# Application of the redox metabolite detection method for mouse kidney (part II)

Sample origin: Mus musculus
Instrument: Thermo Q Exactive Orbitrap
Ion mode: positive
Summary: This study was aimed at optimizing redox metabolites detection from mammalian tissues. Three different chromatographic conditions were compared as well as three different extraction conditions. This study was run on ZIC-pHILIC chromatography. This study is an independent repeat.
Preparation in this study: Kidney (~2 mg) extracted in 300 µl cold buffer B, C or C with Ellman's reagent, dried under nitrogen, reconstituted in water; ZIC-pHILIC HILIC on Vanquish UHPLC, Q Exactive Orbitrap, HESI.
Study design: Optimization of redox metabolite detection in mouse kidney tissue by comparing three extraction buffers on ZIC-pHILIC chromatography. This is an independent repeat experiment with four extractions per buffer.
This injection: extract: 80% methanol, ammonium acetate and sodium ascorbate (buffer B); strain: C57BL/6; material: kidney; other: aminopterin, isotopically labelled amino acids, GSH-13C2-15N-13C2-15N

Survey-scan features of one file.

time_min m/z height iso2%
8.14 388.173 6.4e4 -
8.14 98.984 6.1e4 -
8.14 203.184 5.8e4 -
8.14 204.098 4.3e4 -
8.17 357.070 2.2e5 -
8.17 131.082 2.0e5 -
8.17 227.114 2.0e5 -
8.17 245.113 1.5e5 -
8.17 421.046 1.2e5 -
8.17 203.015 1.1e5 -
8.17 220.969 9.8e4 -
8.17 318.166 9.0e4 -
8.17 792.589 7.2e4 -
8.17 415.029 7.2e4 -
8.17 304.300 6.9e4 -
8.17 222.113 6.5e4 -
8.17 274.110 6.0e4 -
8.17 205.045 5.5e4 -
8.17 380.241 5.3e4 -
8.19 203.139 3.1e5 -
8.19 162.076 2.8e5 -
8.19 575.099 2.7e5 -
8.19 596.077 2.1e5 -
8.19 214.091 1.9e5 -
8.19 341.093 1.7e5 -
8.19 344.136 1.2e5 -
8.19 350.138 1.2e5 -
8.19 214.180 9.4e4 -
8.19 284.124 7.7e4 -
8.19 371.316 7.4e4 -
8.19 260.124 7.3e4 -
8.19 160.120 6.7e4 -
8.19 80.948 5.6e4 -
8.21 205.149 9.4e4 -
8.21 618.059 6.1e4 -
8.24 205.052 1.5e5 -
8.24 275.123 1.5e5 -
8.24 363.087 9.2e4 -
8.24 184.181 6.7e4 -
8.24 192.050 6.5e4 -
8.24 363.075 6.3e4 -
8.24 311.038 5.2e4 -
8.24 221.153 4.6e4 -
8.26 331.024 2.2e5 -
8.26 539.149 1.9e5 -
8.26 263.027 1.6e5 -
8.26 387.019 1.2e5 -
8.26 523.172 8.2e4 -
8.26 213.160 8.0e4 -
8.26 576.099 7.1e4 -
8.26 178.131 7.1e4 -
8.26 149.117 6.4e4 -
8.26 198.112 6.2e4 -
8.26 73.065 5.0e4 -
8.26 109.101 4.1e4 -
8.26 121.065 3.7e4 -
8.29 308.045 4.5e5 -
8.29 146.980 3.8e5 -
8.29 374.138 3.2e5 -
8.29 416.119 3.0e5 -
8.29 100.076 2.5e5 -
8.29 303.090 2.4e5 -
8.29 439.089 2.3e5 -
8.29 277.089 2.3e5 -
8.29 246.181 1.8e5 -
8.29 201.016 1.7e5 -
8.29 221.034 1.7e5 -
8.29 231.065 1.4e5 -
8.29 283.046 1.2e5 -
8.29 407.270 1.1e5 -
8.29 347.182 9.0e4 -
8.29 441.086 9.0e4 -
8.29 372.155 8.7e4 -
8.29 343.107 8.5e4 -
8.29 336.164 7.5e4 -
8.29 361.172 7.0e4 -
8.29 330.027 6.8e4 -
8.29 144.066 6.1e4 -
8.29 396.121 5.9e4 -
8.29 346.998 5.2e4 -
8.29 265.024 5.1e4 -
8.29 324.019 5.1e4 -
8.29 169.086 4.8e4 -
8.29 191.111 4.6e4 -
8.29 138.091 4.3e4 -
8.29 222.998 4.3e4 -
8.29 550.218 4.2e4 -
8.31 287.060 3.8e5 -
8.31 394.137 3.7e5 -
8.31 249.185 3.0e5 -
8.31 433.089 2.5e5 -
8.31 226.109 2.3e5 -
8.31 418.209 2.2e5 -
8.31 325.016 2.2e5 -
8.31 390.178 2.1e5 -
8.31 411.108 1.9e5 -
8.31 87.044 1.7e5 -
8.31 200.164 1.5e5 -
8.31 178.107 1.5e5 -
8.31 243.145 1.4e5 -
